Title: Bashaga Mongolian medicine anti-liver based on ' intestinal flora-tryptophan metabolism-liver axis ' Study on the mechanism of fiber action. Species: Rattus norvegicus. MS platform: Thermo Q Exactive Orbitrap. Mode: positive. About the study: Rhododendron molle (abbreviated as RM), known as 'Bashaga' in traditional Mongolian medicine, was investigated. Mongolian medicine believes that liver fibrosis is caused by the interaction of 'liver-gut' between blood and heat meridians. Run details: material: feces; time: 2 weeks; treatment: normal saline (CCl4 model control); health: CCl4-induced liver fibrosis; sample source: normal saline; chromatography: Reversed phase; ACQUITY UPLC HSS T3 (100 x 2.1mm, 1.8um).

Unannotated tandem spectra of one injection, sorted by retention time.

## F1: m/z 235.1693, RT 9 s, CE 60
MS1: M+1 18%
strong (>30%): 55.9352 57.0707 72.9379 179.1070 235.1689
medium (5-30%): 52.8979 90.9484 113.9635 131.9746 225.8869

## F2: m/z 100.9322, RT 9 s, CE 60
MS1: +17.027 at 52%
strong (>30%): 55.0551 59.0501 59.9311 89.0026 98.0078
medium (5-30%): 58.0660 60.0454 76.9335 83.0498 90.0012
weak (<5%): 55.0188 72.0452 72.9378 73.0405 79.0915 90.9483 94.9439 99.0066

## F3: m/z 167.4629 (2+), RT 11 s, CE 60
strong (>30%): 55.9353 72.9379 90.9039 116.9664 149.9407
medium (5-30%): 67.9357 80.9457 84.9305 84.9603 90.9482 102.9484 111.4611 113.9641 120.4665 122.9647 128.9512 131.9744 142.9816 143.9672 144.9658 146.9615 149.0238

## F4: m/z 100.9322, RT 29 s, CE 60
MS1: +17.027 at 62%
strong (>30%): 55.0552 59.9312 89.0027 98.0079
medium (5-30%): 58.0660 59.0501 73.0406 76.9338 83.0498
weak (<5%): 55.0188 56.0504 56.9658 60.0453 72.0451 72.9381 73.0295 90.0014 94.9439 99.0066

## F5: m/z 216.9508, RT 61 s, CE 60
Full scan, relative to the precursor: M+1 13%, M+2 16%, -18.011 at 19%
strong (>30%): 134.9991 153.0096 162.9939 190.9890
medium (5-30%): 86.9934 105.0037 116.9886 135.9996 144.9832 200.9729
weak (<5%): 68.9829 84.9605 98.9787 154.0103 163.9946 172.9792

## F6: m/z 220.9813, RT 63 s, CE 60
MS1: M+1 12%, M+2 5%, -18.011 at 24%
strong (>30%): 136.9965 155.0071 164.9915 192.9865 220.9815
medium (5-30%): 118.9860 134.9989 202.9709
weak (<5%): 88.9909 135.9999 146.9810 162.9936 163.9948

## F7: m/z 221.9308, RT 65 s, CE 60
strong (>30%): 136.9964 137.9973 156.0079 164.9916 165.9923 193.9871
medium (5-30%): 55.9355 87.9770 119.9871 135.9993 138.9942 146.9808 154.0107 155.0071 163.9947 192.9868 221.9305

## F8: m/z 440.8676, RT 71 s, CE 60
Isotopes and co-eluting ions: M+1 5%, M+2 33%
strong (>30%): 84.0819 122.9246 285.3042 380.2845 385.1819

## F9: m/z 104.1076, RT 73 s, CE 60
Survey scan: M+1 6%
strong (>30%): 60.0817 104.1075
medium (5-30%): 58.0660
weak (<5%): 59.0739 68.9830 86.9934

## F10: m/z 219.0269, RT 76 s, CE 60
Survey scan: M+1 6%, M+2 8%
strong (>30%): 84.0815
medium (5-30%): 56.0504 130.0864
weak (<5%): 55.0551 67.0551 70.0659 119.0191 156.1020

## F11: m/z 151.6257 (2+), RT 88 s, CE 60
strong (>30%): 58.0661 59.0739 151.6257
medium (5-30%): 60.0817 74.0608 84.0815 114.1282
weak (<5%): 60.0773 67.0552 72.0816 128.6230

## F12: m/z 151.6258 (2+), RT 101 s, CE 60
strong (>30%): 58.0661 59.0739 151.6258
medium (5-30%): 60.0817 74.0610 84.0815 92.9007 114.1282
weak (<5%): 56.0503 56.9431 67.0551 72.0817 72.9378 90.9483 128.6234

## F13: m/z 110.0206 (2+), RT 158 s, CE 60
strong (>30%): 87.0047 113.9641 131.9745
medium (5-30%): 72.9379 77.9994 87.5064 88.0049 90.9483 96.0099 97.0101 98.5126 115.9645
weak (<5%): 55.9354 75.4969 86.5062 116.9724 133.9747

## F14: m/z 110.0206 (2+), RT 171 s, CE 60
strong (>30%): 87.0047 113.9641
medium (5-30%): 72.9380 90.9483 96.0099 98.5127 131.9745
weak (<5%): 55.9353 77.9994 87.5062 88.0047 96.5110 97.0102

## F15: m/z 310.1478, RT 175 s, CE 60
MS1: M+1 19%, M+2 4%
strong (>30%): 58.9959 100.0222 146.0273 310.1473
medium (5-30%): 86.9907 105.0010
weak (<5%): 55.0552 57.9881 70.0660 84.0816 86.0972

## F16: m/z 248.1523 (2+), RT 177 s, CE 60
strong (>30%): 58.0660 84.0815 98.0970 112.1126 144.1021 155.1180 225.0912 239.6385
medium (5-30%): 70.0659 72.0815 91.0548 95.0496 101.0716 103.0548 107.0498 113.0714 119.0500 120.0576 131.0493 202.0860 240.1397 267.1013

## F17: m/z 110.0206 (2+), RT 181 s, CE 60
strong (>30%): 87.0047 113.9641
medium (5-30%): 72.9380 87.5065 90.9483 96.0099 98.5126 131.9745
weak (<5%): 55.9352 77.9993 97.0103 99.9482

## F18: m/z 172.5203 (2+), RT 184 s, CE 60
strong (>30%): 68.9430 71.9302 72.9379 89.9406 92.0501 107.9510 113.9642 125.9613 130.9665 148.0394 148.9772 161.0122
medium (5-30%): 55.9353 65.0395 90.9039 90.9483 109.9694 116.0501 128.9512 131.9743 161.0471 162.0552

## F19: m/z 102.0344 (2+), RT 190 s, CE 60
strong (>30%): 56.9657
medium (5-30%): 58.0660 58.5054 60.0453 61.0406 67.5107 74.0972 76.5159 79.0186 88.0238
weak (<5%): 56.0504 57.0708 74.0609 85.5212

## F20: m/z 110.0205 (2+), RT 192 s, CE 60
strong (>30%): 87.0047 113.9641 131.9745
medium (5-30%): 72.9380 87.5063 90.9483 96.0099 98.5126
weak (<5%): 55.9352 77.9995 96.5116 97.0102

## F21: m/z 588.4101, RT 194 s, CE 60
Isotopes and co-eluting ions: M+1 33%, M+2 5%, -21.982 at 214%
strong (>30%): 588.4097
weak (<5%): 70.0659 84.0817 100.8901 353.9157

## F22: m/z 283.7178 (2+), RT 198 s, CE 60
strong (>30%): 114.0918
medium (5-30%): 69.0707 79.0551 84.0815 96.0814 113.1079 209.1647
weak (<5%): 55.0551 67.0551 97.0657 115.0952 227.1749 322.2488 435.3328 453.3432

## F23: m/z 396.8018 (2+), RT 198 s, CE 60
strong (>30%): 114.0918
medium (5-30%): 69.0707 79.0550 96.0814 113.1078 209.1651
weak (<5%): 97.0653 115.0952 226.1917 228.1596 322.2488 435.3326

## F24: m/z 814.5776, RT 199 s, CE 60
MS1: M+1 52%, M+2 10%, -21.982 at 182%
strong (>30%): 814.5772
weak (<5%): 70.0659 83.9181 374.3841 608.8272

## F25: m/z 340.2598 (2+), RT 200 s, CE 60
strong (>30%): 114.0918
medium (5-30%): 69.0707 79.0550 96.0813 113.1077 209.1651
weak (<5%): 55.0551 97.0655 115.0951 322.2493

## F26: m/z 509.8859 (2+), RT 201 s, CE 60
strong (>30%): 114.0917
medium (5-30%): 79.0549 96.0813 113.1077 209.1649 226.1918 227.1755 228.1593 322.2479 341.2433
weak (<5%): 115.0952 321.2658 339.2768 435.3325 452.3598 501.3848 548.4187 565.4462 566.4360 661.5049 678.5284 679.5179

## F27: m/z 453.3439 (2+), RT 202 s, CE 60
strong (>30%): 114.0918
medium (5-30%): 69.0707 79.0550 96.0814 113.1077 209.1653 228.1595 322.2479
weak (<5%): 67.0550 68.0503 92.3042 97.0654 115.0951 226.1917 339.2772 341.2414 435.3332 444.3386 453.3462 548.4171 565.4474 566.4333

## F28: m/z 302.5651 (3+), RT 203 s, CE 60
strong (>30%): 114.0918
medium (5-30%): 69.0707 79.0550 96.0814 115.0951
weak (<5%): 67.0551 84.0814 95.0497 97.0653 113.1076 124.0760 180.1023 209.1648

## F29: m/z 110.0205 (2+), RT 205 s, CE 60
strong (>30%): 87.0047 113.9641 131.9745
medium (5-30%): 72.9380 87.5063 90.9483 96.0099 98.5126
weak (<5%): 77.9995 97.0102 115.9644 154.9906

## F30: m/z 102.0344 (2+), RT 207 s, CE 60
strong (>30%): 56.9657 58.0661
medium (5-30%): 60.0453 61.0406 67.5107 74.0608 76.5160 79.0186 88.0238
weak (<5%): 56.0504 57.0709 58.5054 74.0973 85.5211

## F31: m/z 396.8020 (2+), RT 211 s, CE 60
strong (>30%): 70.0660 114.0918
medium (5-30%): 67.0551 69.0707 72.0816 79.0550 81.0706 88.0764 91.0549 96.0814 105.1028 113.1078 115.0952 209.1651 379.2952
weak (<5%): 87.0924 93.0705 95.0497 95.0863 105.0703 117.0702 361.2866

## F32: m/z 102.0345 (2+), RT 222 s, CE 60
strong (>30%): 56.9657 58.0661 61.0405
medium (5-30%): 60.0453 67.5108 74.0610 74.0973 76.5159 79.0186 88.0239
weak (<5%): 56.0504 92.3041 99.5316

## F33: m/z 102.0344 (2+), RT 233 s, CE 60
strong (>30%): 56.9657 58.0661 61.0405
medium (5-30%): 58.5055 60.0453 61.0487 67.5108 74.0971 76.5160 79.0186 88.0238
weak (<5%): 56.0504 57.0708 74.0610 92.3045

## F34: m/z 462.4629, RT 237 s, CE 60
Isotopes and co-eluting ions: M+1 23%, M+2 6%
strong (>30%): 200.2375
medium (5-30%): 57.0708 116.1438

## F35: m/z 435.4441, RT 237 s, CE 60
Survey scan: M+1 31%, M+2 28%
strong (>30%): 200.2374
medium (5-30%): 57.0709 116.1438
weak (<5%): 91.0550

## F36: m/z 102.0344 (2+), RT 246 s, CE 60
strong (>30%): 56.9657 58.0661 61.0405
medium (5-30%): 60.0453 67.5108 74.0610 74.0973 76.5160 79.0187 85.5210 88.0238
weak (<5%): 56.0504 58.5055

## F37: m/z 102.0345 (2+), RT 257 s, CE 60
strong (>30%): 56.9657 58.0661 61.0405
medium (5-30%): 60.0453 61.0487 67.5107 74.0609 76.5160 79.0187 88.0238
weak (<5%): 57.0707 74.0971 84.0449 90.5267 92.3022

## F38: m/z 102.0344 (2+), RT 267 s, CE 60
strong (>30%): 56.9657 58.0661 60.0453 61.0405
medium (5-30%): 61.0487 67.5107 74.0609 74.0972 76.5160 79.0186 88.0239
weak (<5%): 56.0504 57.0708 58.5056 92.3056

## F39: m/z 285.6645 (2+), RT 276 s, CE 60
strong (>30%): 55.0550 56.9657 67.0551 72.9379 81.0706 95.0861 105.0704 115.9644 224.1245
medium (5-30%): 57.9356 60.0216 69.0708 74.9382 79.0550 91.0546 92.3019 92.3074 93.0705 107.0860 113.9643 116.9718 233.1299

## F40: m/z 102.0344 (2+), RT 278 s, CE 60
strong (>30%): 56.9657 58.0661 60.0453 61.0405
medium (5-30%): 56.0504 61.0487 67.5107 74.0608 74.0973 76.5159 79.0186 88.0238
weak (<5%): 58.5056 84.0451 84.0815 85.5211 97.0292

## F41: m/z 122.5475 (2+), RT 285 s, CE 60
strong (>30%): 56.9657 79.0186 88.0238
medium (5-30%): 58.5054 67.5107 70.0133 76.5159 90.5265 95.0497 99.5317 107.0735
weak (<5%): 79.0550 81.0706 85.5211 88.5257 97.0289 105.0341 105.0704

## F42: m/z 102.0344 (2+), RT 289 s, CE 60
strong (>30%): 56.9657 58.0660 60.0453 61.0405
medium (5-30%): 61.0486 67.5108 74.0608 74.0974 76.5160 79.0188 88.0239
weak (<5%): 56.0503 57.0709 84.0814 92.3017 92.3067

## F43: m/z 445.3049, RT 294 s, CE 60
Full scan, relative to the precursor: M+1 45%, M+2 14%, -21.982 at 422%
strong (>30%): 445.3037
weak (<5%): 77.8704 91.0551 93.0699 105.0706 153.0996

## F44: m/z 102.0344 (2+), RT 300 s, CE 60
strong (>30%): 56.9657 58.0660 60.0453 61.0405
medium (5-30%): 56.0503 61.0487 67.5107 74.0610 74.0972 76.5160 79.0186 88.0238
weak (<5%): 57.0708 72.0816 84.0815 92.3027

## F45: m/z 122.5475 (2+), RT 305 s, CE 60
strong (>30%): 56.9657 79.0186 88.0239
medium (5-30%): 58.5055 67.5107 70.0133 76.5160 90.5265 95.0497 99.5317 107.0734
weak (<5%): 79.0551 79.5203 81.0706 85.5211 88.5258 97.0291 105.0342 105.0704

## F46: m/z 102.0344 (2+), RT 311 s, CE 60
strong (>30%): 56.9657 58.0660 60.0453 61.0405
medium (5-30%): 56.0504 61.0487 67.5107 74.0608 74.0972 76.5160 79.0186 88.0238
weak (<5%): 58.5054 72.0816 84.0815 85.0291 90.5265 92.3027

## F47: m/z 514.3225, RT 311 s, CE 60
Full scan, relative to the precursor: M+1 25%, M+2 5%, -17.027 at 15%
strong (>30%): 57.0344 59.0501 87.0447
medium (5-30%): 61.9952 173.1175 502.0456
weak (<5%): 85.9812 106.9991

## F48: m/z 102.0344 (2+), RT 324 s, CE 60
strong (>30%): 56.9657 58.0661 60.0453 61.0405
medium (5-30%): 61.0487 67.5107 74.0609 74.0973 76.5160 79.0187 88.0239 92.3060
weak (<5%): 56.0504 57.0708 58.5055 72.0817 85.0291 85.5212

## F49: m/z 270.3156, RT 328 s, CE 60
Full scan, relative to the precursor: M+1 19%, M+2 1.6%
strong (>30%): 270.3156
medium (5-30%): 57.0708 186.2221
weak (<5%): 66.0134 102.1279 102.9077 113.0960 154.8422 204.2157 225.7835 240.9349

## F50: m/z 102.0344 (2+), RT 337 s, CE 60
strong (>30%): 56.9657 58.0660 60.0453 61.0405
medium (5-30%): 61.0487 67.5107 74.0608 74.0972 76.5159 79.0186 88.0238
weak (<5%): 56.0503 58.5055 72.0817 84.0815 85.0290 92.3026 97.0290

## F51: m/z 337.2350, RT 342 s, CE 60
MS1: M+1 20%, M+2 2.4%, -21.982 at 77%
strong (>30%): 337.2330
medium (5-30%): 55.0552 59.0501 81.0704 105.0701 109.1009 267.2489

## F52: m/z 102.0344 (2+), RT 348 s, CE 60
strong (>30%): 56.9657 58.0660 60.0453 61.0405
medium (5-30%): 58.5055 61.0486 67.5107 74.0608 74.0973 76.5160 79.0186 84.0814 88.0239
weak (<5%): 56.0505 72.0816 85.0291 92.3053 99.5318

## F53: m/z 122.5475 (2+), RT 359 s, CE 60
strong (>30%): 56.9657 79.0187 88.0239
medium (5-30%): 58.5054 67.5107 70.0134 76.5160 90.5266 99.5317 107.0736
weak (<5%): 79.0550 79.5204 88.5258 95.0498 97.0291 105.0340 105.0705

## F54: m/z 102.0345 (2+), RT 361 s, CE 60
strong (>30%): 56.9657 58.0660 60.0453 61.0405
medium (5-30%): 61.0487 67.5107 74.0609 74.0972 76.5159 79.0187 88.0238
weak (<5%): 56.0504 57.0708 58.5055 85.5210 92.3039

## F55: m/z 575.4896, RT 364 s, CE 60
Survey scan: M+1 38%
strong (>30%): 200.2375
medium (5-30%): 57.0708 116.1438

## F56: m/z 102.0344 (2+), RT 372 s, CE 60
strong (>30%): 56.9657 58.0661 60.0453 61.0405
medium (5-30%): 61.0487 67.5108 74.0611 74.0973 76.5161 79.0187 88.0239
weak (<5%): 56.0504 58.5056 72.0816 84.0814

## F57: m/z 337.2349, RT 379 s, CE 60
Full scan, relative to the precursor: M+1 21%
strong (>30%): 337.2329
medium (5-30%): 81.0705 84.9677 181.1462

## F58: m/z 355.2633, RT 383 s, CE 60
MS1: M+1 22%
strong (>30%): 55.0551 67.0551 79.0549 81.0707 91.0549 93.0706 95.0861 105.0704 107.0859 119.0858 145.1013 157.1016 355.2625
medium (5-30%): 51.9409 95.0496 117.0703 121.1016 129.0703 133.1011 159.1168 218.8686 308.9011

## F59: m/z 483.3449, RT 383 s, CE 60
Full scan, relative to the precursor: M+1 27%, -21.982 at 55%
strong (>30%): 483.3438
medium (5-30%): 77.9561 81.0704 249.2348 310.3667 418.9530 460.3148

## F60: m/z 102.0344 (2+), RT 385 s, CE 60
strong (>30%): 56.9657 58.0661 60.0453 61.0405
medium (5-30%): 56.0504 61.0487 67.5107 74.0608 74.0973 76.5159 79.0187 88.0240
weak (<5%): 59.0613 84.0815 97.0290

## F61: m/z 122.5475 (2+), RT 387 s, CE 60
strong (>30%): 56.9657 79.0186 88.0238
medium (5-30%): 58.5054 67.5107 70.0133 76.5159 90.5266 99.5317 107.0735
weak (<5%): 79.0550 81.0707 88.5260 95.0498 97.0290 105.0341 105.0704

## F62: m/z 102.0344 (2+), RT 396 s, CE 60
strong (>30%): 56.9657 58.0661 60.0453 61.0405
medium (5-30%): 56.0504 61.0486 67.5107 74.0608 74.0972 76.5160 79.0186 88.0238
weak (<5%): 57.0708 58.5054 72.0815

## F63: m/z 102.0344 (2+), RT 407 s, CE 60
strong (>30%): 56.9657 58.0660 60.0453 61.0405
medium (5-30%): 56.0504 57.0708 61.0486 67.5107 74.0609 74.0973 76.5159 79.0186 88.0239
weak (<5%): 59.0613 72.0817 87.0686 90.5265 99.5319
